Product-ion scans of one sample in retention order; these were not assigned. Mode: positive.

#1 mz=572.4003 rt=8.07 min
115.072 20.9
117.090 76.3
175.132 26.5
182.082 19.7
197.113 19.5
255.156 15.1
273.169 15.1
291.220 12.4
313.200 26.1
331.209 47.9
371.245 12.1
376.257 18.2
389.250 95.8
390.256 19.7
421.708 12.7
445.273 20.0
447.293 100.0
448.297 29.8
449.297 12.2
505.333 78.8
507.338 12.2
545.375 17.1
561.357 20.7
563.373 49.8
564.386 19.2
569.315 53.1
570.314 40.9
570.387 17.9

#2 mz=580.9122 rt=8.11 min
139.033 23.0
146.062 23.0
155.029 23.0
175.133 32.4
184.889 39.2
186.130 26.0
211.095 100.0
212.098 36.5
282.135 24.7
287.186 23.0
293.169 25.7
301.146 26.3
313.192 39.5
331.208 25.7
353.125 24.7
371.232 51.0
378.975 23.0
389.253 48.7
445.283 23.6
447.297 45.3
476.140 24.0
504.311 31.1
505.334 65.2
561.354 29.1
563.375 43.9
576.526 26.3
579.315 27.7
579.353 32.8

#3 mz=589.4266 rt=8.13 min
101.060 6.4
103.050 5.2
107.963 5.9
158.082 5.8
162.908 6.8
172.120 5.7
176.098 8.0
184.890 7.9
189.049 5.9
195.098 5.7
201.037 7.5
210.083 5.4
247.100 5.7
262.137 5.9
283.258 7.7
301.141 9.5
316.222 5.9
320.179 5.9
332.187 6.7
334.256 5.5
346.785 5.7
383.065 6.4
406.980 5.3
453.513 5.9
525.305 5.7
571.260 5.9
587.046 5.2
589.425 100.0

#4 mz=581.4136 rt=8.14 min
117.090 43.1
117.126 39.6
125.058 33.9
155.084 36.8
158.967 33.9
172.094 41.9
197.133 37.4
211.094 62.6
212.099 36.8
233.129 37.9
252.093 36.8
270.884 35.6
283.265 35.1
301.139 70.1
313.198 48.9
315.233 34.5
329.826 34.5
339.213 41.9
388.237 64.4
389.250 81.6
430.270 35.1
441.796 36.2
447.294 100.0
448.295 60.4
505.331 42.5
557.002 41.4
563.377 64.4
579.337 75.9

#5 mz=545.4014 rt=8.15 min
48.981 8.3
101.992 5.8
107.969 8.7
139.049 6.8
146.911 6.9
148.957 5.8
162.042 6.7
162.095 6.3
164.934 7.4
173.100 5.8
186.108 7.3
213.810 6.3
228.891 6.1
240.082 6.9
250.024 5.9
252.870 5.8
284.260 6.6
284.987 6.5
307.199 6.7
307.234 7.2
327.227 6.2
327.656 6.6
343.221 7.6
371.190 7.9
380.211 5.8
438.756 6.8
542.311 5.8
545.401 100.0

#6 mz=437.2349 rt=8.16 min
94.071 7.2
139.059 7.6
172.100 8.1
183.146 11.8
184.894 6.4
185.892 7.8
199.061 6.7
200.111 7.4
203.145 7.1
215.047 7.0
219.144 7.6
221.156 7.2
222.153 7.3
223.138 6.6
227.054 6.6
243.048 6.4
283.228 7.0
297.144 6.5
317.181 6.7
343.259 6.3
344.221 6.6
345.081 6.8
351.160 6.6
371.256 7.3
390.033 7.9
395.157 8.0
435.309 7.7
437.236 100.0

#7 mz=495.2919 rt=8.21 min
95.083 14.2
139.077 28.6
146.064 8.9
157.016 9.9
163.074 9.4
165.054 16.8
167.070 50.5
168.077 9.3
172.097 16.1
183.065 17.1
184.887 13.6
185.079 38.7
186.084 9.0
190.104 9.7
218.148 9.1
222.880 9.6
299.186 9.4
323.144 12.2
383.170 16.0
385.176 9.0
395.157 9.3
417.083 9.3
433.248 15.8
435.267 23.7
436.271 16.1
453.298 9.1
493.276 19.9
495.291 100.0

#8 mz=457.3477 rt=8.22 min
103.038 4.3
116.960 4.5
123.068 4.6
153.048 4.4
163.091 3.9
169.104 3.9
170.092 4.8
172.097 3.8
173.102 4.8
177.053 4.0
186.119 4.8
215.108 4.0
241.128 5.4
250.172 3.9
261.130 3.9
267.031 4.1
305.672 4.2
319.223 3.7
355.311 5.0
360.210 4.0
365.146 4.5
378.260 4.0
387.223 5.1
391.227 3.9
410.327 3.9
429.326 4.2
455.309 6.3
457.349 100.0

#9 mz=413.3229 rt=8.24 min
95.087 5.3
117.956 4.2
121.061 4.9
130.044 4.7
131.089 5.3
139.073 5.9
140.066 5.1
141.056 6.2
150.126 4.5
188.092 7.4
200.058 5.3
216.973 6.8
217.104 6.3
223.132 4.9
303.234 4.8
321.868 4.8
325.186 4.7
327.080 10.5
328.081 11.9
336.221 6.0
358.179 4.5
369.128 4.3
375.174 4.5
394.407 4.6
400.112 5.1
411.162 4.8
411.463 4.9
413.323 100.0

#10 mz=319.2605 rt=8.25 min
101.060 10.0
120.083 8.1
122.141 9.2
149.136 9.4
153.980 8.9
155.024 8.4
167.013 9.4
175.099 10.0
184.893 8.1
186.007 12.3
197.916 8.9
215.034 21.6
215.142 8.4
217.999 8.4
222.094 8.8
230.001 20.6
245.994 36.8
260.011 54.8
264.003 8.5
275.234 12.2
278.024 51.5
289.090 8.3
290.022 33.2
292.302 8.1
294.066 8.1
295.889 9.4
302.207 9.0
308.031 100.0

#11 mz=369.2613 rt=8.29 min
110.105 9.5
119.087 9.9
125.132 9.9
137.136 13.3
138.986 10.6
140.985 11.3
149.127 10.6
155.989 10.3
158.997 9.9
167.034 11.5
170.993 11.9
174.990 17.8
184.888 16.0
189.000 9.9
189.966 11.5
204.130 9.7
213.119 10.8
237.165 11.3
243.216 10.1
254.104 10.3
273.972 14.4
291.284 16.0
297.951 12.2
318.212 10.4
325.186 9.5
327.196 9.9
330.314 9.7
369.263 100.0

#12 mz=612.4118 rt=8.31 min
117.089 2.7
130.092 1.6
157.103 2.0
157.122 2.8
164.934 2.4
172.105 1.8
233.072 1.6
238.149 1.6
243.008 1.7
249.107 1.6
257.073 1.5
313.206 1.9
331.206 2.9
344.174 1.6
363.094 1.5
389.251 3.8
390.252 3.0
447.246 1.8
447.292 5.4
466.959 1.5
503.265 1.5
505.336 4.6
506.336 2.1
532.286 1.7
563.370 2.1
564.378 2.3
585.925 1.5
612.413 100.0

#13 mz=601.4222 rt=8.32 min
117.093 32.0
149.059 18.6
155.055 16.7
157.125 24.2
161.079 18.2
163.113 37.0
175.132 54.8
219.172 28.9
233.174 32.0
255.151 20.2
267.123 49.6
313.196 48.1
323.186 55.8
324.185 16.9
331.208 69.6
371.237 16.1
372.241 18.0
389.251 100.0
390.252 29.7
415.179 26.4
416.176 16.3
447.293 95.0
448.295 31.6
471.246 16.7
503.317 29.5
505.334 81.4
527.308 16.1
563.374 57.2

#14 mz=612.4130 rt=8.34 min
99.078 1.1
135.123 1.0
155.068 0.9
158.078 0.9
284.807 1.4
286.052 1.0
322.199 0.9
329.992 1.0
371.352 0.9
387.239 1.0
389.250 2.5
391.251 1.0
406.239 0.9
408.272 1.0
447.294 1.7
497.711 0.9
498.740 0.9
503.317 1.0
505.340 1.1
520.185 1.1
546.362 1.1
554.570 1.4
564.384 0.9
565.332 1.0
604.874 1.1
606.445 1.1
608.757 1.0
612.413 100.0

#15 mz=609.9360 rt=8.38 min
172.095 48.3
187.108 29.1
196.094 34.6
215.141 30.8
222.160 27.8
242.123 32.1
247.131 29.1
255.161 28.2
257.191 27.8
285.239 32.1
302.126 30.8
313.202 36.7
331.211 100.0
385.239 30.8
389.250 47.4
412.279 29.1
414.251 30.8
447.290 69.2
448.290 45.3
505.337 83.3
506.346 39.7
526.383 39.3
527.387 29.5
548.348 54.3
563.372 48.3
564.421 29.1
603.415 39.3
608.381 36.7

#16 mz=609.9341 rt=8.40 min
101.098 39.6
101.869 35.3
117.092 55.1
118.092 31.4
138.953 37.7
157.033 32.4
157.105 34.8
175.135 54.1
177.122 40.1
180.100 38.2
197.008 30.9
210.083 30.0
242.104 29.5
272.943 33.8
288.938 38.6
303.217 33.8
326.273 31.9
336.933 30.9
356.233 30.0
378.264 34.3
389.250 100.0
446.287 30.0
447.291 71.0
448.296 30.9
505.327 52.2
548.353 50.7
563.365 42.0
606.769 41.6

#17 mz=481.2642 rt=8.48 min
121.072 5.3
143.084 4.8
157.013 4.8
162.133 4.4
163.114 4.0
172.099 5.7
191.121 4.1
212.087 5.4
234.117 7.6
236.131 4.1
237.126 6.1
251.132 5.1
254.142 10.6
272.149 5.0
284.907 4.4
314.800 4.3
342.160 4.8
360.750 4.4
371.789 5.5
382.342 4.1
400.268 4.2
418.136 4.4
420.224 4.7
422.380 4.2
428.993 4.5
438.247 4.1
462.306 4.4
481.263 100.0

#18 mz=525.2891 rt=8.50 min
81.074 6.3
110.063 5.6
123.112 6.6
128.066 5.6
142.944 5.8
152.815 6.0
157.101 7.7
184.060 11.8
186.114 5.6
187.103 5.7
202.074 11.3
211.142 7.0
211.171 5.7
215.112 11.4
236.878 7.6
238.109 8.6
304.978 6.7
306.250 6.0
371.085 6.2
383.295 7.9
390.297 5.8
439.236 5.8
441.338 6.6
449.253 5.9
463.324 7.6
486.340 7.9
522.344 8.6
525.287 100.0

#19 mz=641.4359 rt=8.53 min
117.097 3.4
158.085 3.9
161.087 2.5
164.922 2.6
186.894 2.3
211.873 2.3
215.153 2.6
218.143 2.5
235.095 2.3
250.188 2.6
266.185 2.6
273.999 3.4
284.814 2.4
313.194 2.3
324.810 2.6
331.236 2.4
337.104 2.5
346.061 2.3
389.254 3.5
445.280 3.5
447.287 3.5
449.287 2.4
503.453 2.3
506.343 4.1
571.309 2.3
579.391 2.5
632.742 2.3
641.436 100.0

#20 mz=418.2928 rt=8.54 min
82.945 9.9
88.048 8.1
109.098 8.6
110.101 7.7
112.070 10.1
135.116 8.8
144.068 7.9
148.085 7.4
154.026 7.9
157.018 7.8
169.043 7.8
172.087 7.1
184.893 8.6
202.105 7.1
215.073 8.3
218.093 10.0
227.093 7.1
235.177 7.8
244.837 7.1
246.073 7.1
251.126 8.3
273.045 7.5
299.273 7.3
306.165 16.7
307.172 10.1
374.258 9.9
416.423 7.4
418.292 100.0

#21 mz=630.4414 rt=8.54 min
87.045 16.0
108.081 12.5
115.073 16.2
197.119 14.1
242.101 12.5
273.159 13.2
283.264 16.2
284.267 16.7
313.201 24.7
321.244 18.7
331.215 24.4
349.000 15.8
350.270 16.4
389.252 52.8
417.750 12.6
445.274 30.1
447.297 100.0
448.299 29.4
487.326 15.8
505.333 41.5
561.364 16.2
563.375 32.2
564.377 27.1
621.417 39.0
622.405 12.6
622.439 13.3
627.319 13.3
627.406 21.2

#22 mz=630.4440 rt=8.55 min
99.078 21.4
117.091 53.1
118.096 13.6
161.057 13.6
175.134 29.5
175.175 15.1
215.164 20.5
221.086 14.8
313.202 36.5
331.209 43.4
332.208 14.6
358.082 14.0
371.243 21.6
387.232 21.4
389.250 100.0
390.261 15.7
429.283 16.6
447.292 85.4
448.292 23.6
505.335 62.5
506.349 19.2
561.366 32.3
563.377 28.6
564.383 22.3
619.396 16.1
621.420 32.7
622.423 14.0
628.418 14.9

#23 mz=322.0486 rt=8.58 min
54.027 9.2
122.038 8.0
138.032 7.5
140.003 10.2
167.013 9.6
184.889 11.8
186.009 11.1
196.062 8.1
197.976 9.2
200.976 8.0
215.036 10.0
215.979 17.6
227.985 47.9
229.998 21.4
230.990 11.2
245.996 41.5
248.012 19.7
251.129 16.7
257.032 7.5
260.011 97.3
260.991 9.5
278.021 82.0
279.023 13.2
290.021 95.6
303.132 8.1
308.034 100.0
309.037 14.1
322.049 45.4

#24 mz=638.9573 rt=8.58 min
108.087 38.2
140.066 44.2
144.082 38.2
172.100 40.0
173.053 38.8
175.133 74.6
186.125 39.4
187.125 47.3
197.117 44.2
208.180 38.2
215.129 42.4
259.130 40.0
284.814 90.9
313.203 53.3
331.204 79.4
340.214 44.8
351.254 37.0
371.236 39.4
389.251 89.7
390.251 49.1
444.308 44.2
447.293 97.6
448.284 54.5
563.380 100.0
564.386 37.6
621.430 88.5
636.406 63.6
637.423 75.1

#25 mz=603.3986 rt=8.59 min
107.046 9.4
184.894 12.4
193.084 10.4
223.144 10.7
239.101 12.3
306.135 9.5
306.970 8.1
325.210 15.8
333.151 8.2
361.215 10.3
362.211 10.3
389.207 13.3
390.185 8.9
409.270 14.7
430.263 8.5
431.257 10.2
432.255 8.6
437.342 8.7
438.241 10.1
463.804 8.7
491.274 14.6
521.396 27.6
522.399 12.6
543.377 44.4
544.377 17.4
560.385 9.1
563.362 11.6
603.397 100.0

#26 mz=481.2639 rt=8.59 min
90.981 10.2
100.074 5.3
105.068 5.6
133.088 5.9
162.037 5.5
162.131 8.6
163.122 7.4
164.126 4.8
172.098 11.9
184.890 8.4
185.058 5.0
191.130 4.9
205.120 5.1
208.135 14.6
211.047 5.2
224.057 4.8
225.137 5.5
236.132 9.8
249.227 4.9
254.097 7.4
277.124 6.5
335.810 5.3
461.427 6.6
462.435 5.0
478.277 5.4
479.253 6.0
479.391 7.9
481.261 100.0

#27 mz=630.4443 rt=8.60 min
108.086 22.9
115.075 16.9
117.090 18.0
157.122 16.6
175.134 25.0
219.102 13.8
233.172 22.4
255.154 23.3
273.168 15.8
313.197 41.8
331.211 27.6
332.211 24.5
371.241 18.3
372.237 13.0
387.229 14.2
389.251 97.1
390.262 16.0
391.254 13.1
447.293 100.0
448.296 36.1
449.298 17.6
505.333 75.2
506.333 25.5
561.367 13.7
563.377 58.2
603.405 16.5
621.421 30.1
622.421 16.2

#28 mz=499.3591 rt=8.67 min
81.069 14.0
125.099 12.0
153.002 12.5
162.093 12.3
164.922 12.3
178.137 13.1
184.887 31.8
186.111 14.0
209.085 12.2
214.035 14.2
224.104 12.2
230.890 12.3
253.190 13.8
256.917 12.5
268.112 16.1
268.913 13.5
273.154 13.3
296.950 13.3
300.203 14.0
301.217 13.1
335.220 81.7
336.226 37.4
360.226 13.8
479.239 18.5
493.791 12.2
497.171 12.3
497.269 16.1
499.359 100.0

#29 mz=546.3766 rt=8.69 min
100.072 3.3
184.907 4.1
207.136 3.4
217.122 4.0
265.079 4.1
276.162 10.8
287.177 3.3
289.090 4.2
301.213 3.1
304.120 6.7
322.125 11.4
323.139 3.1
326.123 3.2
352.817 3.2
377.193 8.0
401.908 3.1
416.249 4.1
432.236 3.7
434.251 31.5
435.256 9.2
437.222 3.6
481.263 3.2
489.318 12.5
490.318 3.5
543.379 8.2
544.358 3.6
544.389 9.2
546.377 100.0

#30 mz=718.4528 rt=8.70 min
270.149 5.2
288.167 5.2
306.171 3.0
316.154 5.4
334.169 2.9
432.158 3.9
477.031 2.9
486.281 4.6
487.290 5.9
524.496 2.9
528.297 3.0
544.278 3.2
546.304 15.6
547.307 7.4
548.314 3.6
575.500 3.2
606.323 3.6
607.333 2.9
656.433 3.0
658.431 15.3
658.514 3.9
659.431 7.1
660.434 5.6
715.445 5.5
715.525 3.2
716.444 11.2
716.623 3.1
718.451 100.0

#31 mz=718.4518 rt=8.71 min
216.101 2.7
237.111 3.2
260.172 3.5
288.163 5.9
289.158 4.2
316.148 3.2
334.170 3.1
335.169 4.0
350.186 2.6
352.185 3.4
372.158 2.8
374.156 3.5
403.213 4.4
486.280 6.9
546.305 20.2
547.307 4.4
551.508 2.6
598.413 6.2
599.410 4.7
606.326 5.0
607.332 3.5
657.413 2.9
658.429 18.1
659.435 9.9
715.454 5.6
715.506 2.9
716.443 3.4
718.452 100.0

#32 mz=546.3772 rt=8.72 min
109.067 7.1
119.088 6.3
121.104 7.1
167.101 8.2
172.061 7.7
179.076 6.3
193.066 8.3
195.093 7.1
225.079 7.0
254.099 6.6
263.110 6.5
276.161 9.9
287.042 7.2
304.117 15.1
321.235 8.9
322.128 11.2
343.227 6.3
378.227 13.0
405.157 7.1
431.320 6.7
434.052 6.3
434.256 46.1
435.258 12.5
436.252 7.5
437.213 10.1
543.378 6.3
544.369 17.7
546.375 100.0

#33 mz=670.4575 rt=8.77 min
99.047 2.7
116.083 2.8
120.969 4.3
264.130 2.7
288.195 3.5
306.153 3.0
313.201 3.9
315.202 3.2
331.209 2.8
332.183 4.0
334.196 3.0
343.208 3.1
361.212 5.5
388.245 3.3
389.254 4.3
421.258 3.9
422.254 3.1
447.291 3.6
499.273 4.1
505.339 3.2
578.622 2.8
603.390 3.4
620.447 3.0
622.424 3.2
623.446 3.9
668.412 4.0
668.603 2.8
670.459 100.0

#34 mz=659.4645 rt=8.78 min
87.043 16.9
117.091 41.9
123.117 18.1
159.136 16.1
161.105 17.6
168.149 16.9
175.137 24.6
177.123 18.4
273.069 17.1
313.201 18.6
314.218 20.8
329.188 16.1
331.208 30.5
332.214 19.6
347.291 18.4
389.252 94.3
429.282 27.8
443.292 17.1
447.292 100.0
449.293 18.4
503.326 24.6
505.339 43.9
506.341 25.8
519.266 44.9
563.375 45.9
564.381 18.4
621.417 63.0
656.077 16.4

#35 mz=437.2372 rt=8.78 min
92.060 5.1
95.089 7.1
108.040 5.9
137.090 5.2
152.057 6.2
158.082 7.5
160.974 5.6
163.152 6.3
173.999 5.9
184.889 9.2
187.004 5.4
189.020 5.4
192.984 5.0
193.020 5.4
291.272 5.3
301.176 5.3
313.167 6.0
317.207 5.3
352.090 5.5
352.777 5.3
358.286 5.3
368.185 6.9
382.888 6.7
389.305 5.5
391.139 5.3
391.282 6.7
433.958 6.1
437.238 100.0

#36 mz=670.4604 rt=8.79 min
99.082 1.1
117.089 1.9
170.148 1.2
184.889 1.5
223.105 1.6
283.266 1.2
284.811 1.2
297.203 1.3
326.205 1.3
334.160 1.4
343.202 1.5
361.214 1.3
362.213 2.1
369.293 1.2
375.249 1.1
389.254 3.3
421.266 1.5
423.265 1.1
432.321 1.1
447.297 4.0
448.295 1.7
505.334 2.2
551.505 2.4
563.374 1.4
573.485 2.3
608.453 1.1
667.626 1.2
670.458 100.0

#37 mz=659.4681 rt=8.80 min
95.105 10.6
117.094 60.1
175.133 12.0
197.113 11.3
215.160 10.5
233.182 16.3
273.164 13.4
313.201 16.3
331.207 22.9
371.240 21.4
387.239 11.9
389.253 54.0
447.294 100.0
448.299 28.3
487.323 16.5
503.318 10.2
505.337 35.8
506.345 16.6
520.253 14.5
561.363 14.0
562.370 16.5
563.382 32.4
563.447 14.0
564.383 12.9
619.188 17.8
619.407 11.8
621.419 15.3
622.429 14.2

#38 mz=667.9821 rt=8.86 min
99.079 34.5
117.089 80.0
138.072 41.0
175.105 36.5
175.135 35.0
186.124 47.5
190.109 34.5
191.113 58.0
269.162 38.0
284.814 70.5
313.197 49.5
361.277 42.0
389.248 50.0
435.298 35.5
447.298 64.0
497.284 78.0
505.334 61.0
519.254 60.0
539.421 41.0
555.211 35.0
562.386 43.5
563.380 38.0
564.387 39.5
601.627 40.0
621.415 100.0
653.017 36.5
665.466 61.0
666.420 46.5

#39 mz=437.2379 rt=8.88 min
87.044 7.1
90.980 6.5
95.087 8.7
98.062 8.8
109.102 6.2
128.069 7.0
143.073 5.9
162.908 6.1
172.095 5.9
174.020 5.8
181.054 6.0
181.089 6.5
184.888 10.1
186.875 6.9
196.070 6.4
200.000 5.8
231.102 6.1
232.091 6.9
266.932 6.9
269.174 7.1
334.861 5.9
351.218 5.9
375.325 5.8
399.836 6.5
401.193 6.3
403.769 6.6
435.314 5.8
437.238 100.0

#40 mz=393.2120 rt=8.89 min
102.026 11.8
134.054 15.1
149.024 19.8
153.096 12.4
158.083 17.7
159.003 13.5
166.048 13.3
172.098 12.0
173.020 10.7
174.993 21.9
184.889 18.5
186.137 12.6
189.162 10.1
201.041 10.7
208.066 10.9
209.117 11.0
210.090 10.3
217.032 12.0
235.068 10.3
245.093 10.3
255.045 12.8
258.175 11.6
263.197 11.0
267.790 11.8
290.191 12.2
347.147 12.8
391.286 16.2
393.213 100.0

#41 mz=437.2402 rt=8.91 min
105.064 3.6
140.067 4.4
158.064 4.4
158.993 4.1
164.066 3.7
172.098 3.8
183.160 3.9
184.887 8.5
185.889 4.2
187.022 4.6
213.012 4.4
277.214 3.8
279.030 5.1
305.149 4.6
330.102 4.4
345.386 4.2
354.410 4.3
381.310 3.9
389.262 3.7
389.309 3.8
391.282 6.2
391.343 4.4
391.772 4.1
392.315 4.1
432.658 3.8
434.264 4.4
435.304 4.6
437.236 100.0

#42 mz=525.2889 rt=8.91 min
95.083 6.0
113.100 5.7
129.993 5.1
167.043 5.7
172.098 5.6
184.887 5.1
189.972 5.7
190.057 5.3
199.146 5.5
254.120 7.7
267.146 5.4
274.763 5.4
288.989 5.4
303.152 7.1
346.802 5.1
359.159 5.6
366.197 6.2
390.844 5.5
414.240 6.2
433.250 5.1
460.826 5.5
477.301 5.5
481.267 5.4
505.374 5.9
523.280 6.2
523.352 5.4
523.396 5.8
525.287 100.0

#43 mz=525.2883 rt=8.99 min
122.067 6.4
135.984 7.0
138.102 6.8
169.132 6.8
172.097 9.0
184.889 22.4
224.113 6.7
229.201 6.2
233.078 6.1
249.129 6.1
252.877 9.5
268.935 6.6
269.072 6.6
271.065 6.0
280.822 6.1
291.074 6.4
297.138 9.4
318.798 6.1
336.069 7.6
365.234 9.5
433.263 7.2
470.428 7.6
483.215 6.8
522.596 6.8
523.269 10.2
523.501 8.6
523.578 7.2
525.287 100.0

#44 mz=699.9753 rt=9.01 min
117.089 5.0
158.083 2.4
158.964 2.5
177.024 2.6
177.130 2.6
197.116 4.1
206.141 2.8
224.077 2.6
226.952 3.9
237.110 2.8
257.079 2.4
303.123 2.5
313.193 2.5
315.191 2.6
324.096 3.8
324.197 2.7
331.211 2.6
335.161 2.8
397.218 2.5
441.316 2.8
447.288 2.6
448.290 4.7
493.285 2.5
497.286 4.0
620.817 3.1
674.984 2.7
698.465 3.5
699.977 100.0

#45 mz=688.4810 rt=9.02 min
115.074 29.8
117.090 51.6
128.965 17.6
175.129 28.8
184.890 30.3
186.122 51.4
190.898 18.9
233.171 32.0
273.199 19.8
284.815 21.8
301.140 24.8
313.196 21.3
331.211 26.8
371.247 19.6
389.250 100.0
447.292 56.3
487.322 18.1
505.333 58.1
507.342 23.1
507.855 20.3
519.269 20.8
525.287 20.8
563.374 35.0
564.382 18.4
621.416 38.5
622.418 21.6
679.455 51.6
680.469 20.1

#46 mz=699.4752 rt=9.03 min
95.085 1.4
117.090 2.0
118.089 1.3
133.088 1.3
184.885 1.7
212.142 1.3
271.228 1.3
289.211 1.2
331.207 1.6
345.236 1.3
389.247 3.2
415.279 1.4
447.290 4.5
448.290 1.7
487.321 1.4
505.334 2.4
506.342 1.6
564.383 1.5
569.527 1.3
577.649 1.3
602.183 1.4
612.918 1.3
647.825 1.4
678.423 1.3
679.457 1.5
680.458 1.3
690.640 1.6
699.475 100.0

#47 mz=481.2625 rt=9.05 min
101.058 7.4
105.068 5.3
109.097 5.9
141.129 5.6
158.994 6.1
162.130 6.0
172.096 7.4
173.101 5.6
175.033 6.3
184.887 10.0
228.226 5.5
253.873 6.3
254.104 5.4
256.047 5.9
275.124 5.1
279.231 5.3
284.873 8.7
315.784 5.9
321.208 5.2
323.260 6.1
325.210 5.3
399.861 5.9
433.304 5.9
446.467 5.5
462.335 5.1
466.340 5.7
479.244 16.8
481.262 100.0

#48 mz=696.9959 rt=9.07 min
116.954 35.4
175.172 27.1
184.886 38.3
202.908 27.5
232.111 30.4
251.242 31.2
286.123 29.6
288.159 28.3
307.217 27.1
313.865 27.9
351.193 29.2
356.984 27.9
389.245 35.4
390.253 55.8
447.291 100.0
451.277 29.2
482.494 27.5
503.319 35.4
506.332 41.7
525.278 42.1
545.391 28.8
563.386 43.8
621.417 40.4
621.476 27.5
622.413 44.6
677.445 54.2
680.470 32.1
691.189 27.9

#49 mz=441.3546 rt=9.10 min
118.972 9.6
137.132 6.2
171.100 8.4
172.104 6.2
176.018 6.0
184.890 29.3
194.078 6.4
202.105 7.4
214.054 8.5
219.047 6.5
242.899 6.3
254.101 6.8
263.938 5.9
265.792 5.9
273.166 9.0
283.851 6.2
286.166 6.4
289.086 7.2
298.249 6.8
299.201 5.8
329.198 5.9
398.281 11.1
437.898 6.5
438.235 9.8
438.493 17.3
439.243 5.8
439.504 10.3
441.356 100.0

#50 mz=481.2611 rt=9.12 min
56.909 4.3
81.115 6.2
87.042 6.5
109.095 4.7
132.083 4.4
164.911 4.2
172.096 13.5
184.888 4.3
185.886 4.4
194.078 4.7
217.045 4.7
231.139 5.6
239.174 5.0
255.100 5.3
299.059 4.1
299.259 4.1
339.297 4.3
343.218 11.5
366.145 4.7
376.252 4.5
401.353 5.1
411.790 4.6
424.328 5.0
438.314 4.2
450.445 4.2
476.669 4.6
479.343 4.7
481.261 100.0

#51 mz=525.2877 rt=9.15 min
123.138 8.1
145.021 9.8
147.085 7.5
163.002 7.1
180.920 6.1
182.898 6.4
183.062 16.2
184.884 18.2
185.089 9.4
191.921 7.4
212.988 6.4
216.914 7.6
220.008 6.1
249.104 6.1
252.878 7.4
271.962 6.3
283.125 7.0
293.129 6.2
296.894 7.5
309.127 6.7
339.099 6.7
360.923 6.2
361.183 6.4
393.207 10.2
485.353 6.9
522.602 9.1
523.375 9.6
525.287 100.0

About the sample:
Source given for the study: environmental samples
Instrument: maXis
Preparation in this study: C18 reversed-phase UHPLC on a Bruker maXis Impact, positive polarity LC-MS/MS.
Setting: cave
Material: bacterial isolate
Project: Cave Bacteria Metabolic Profiling
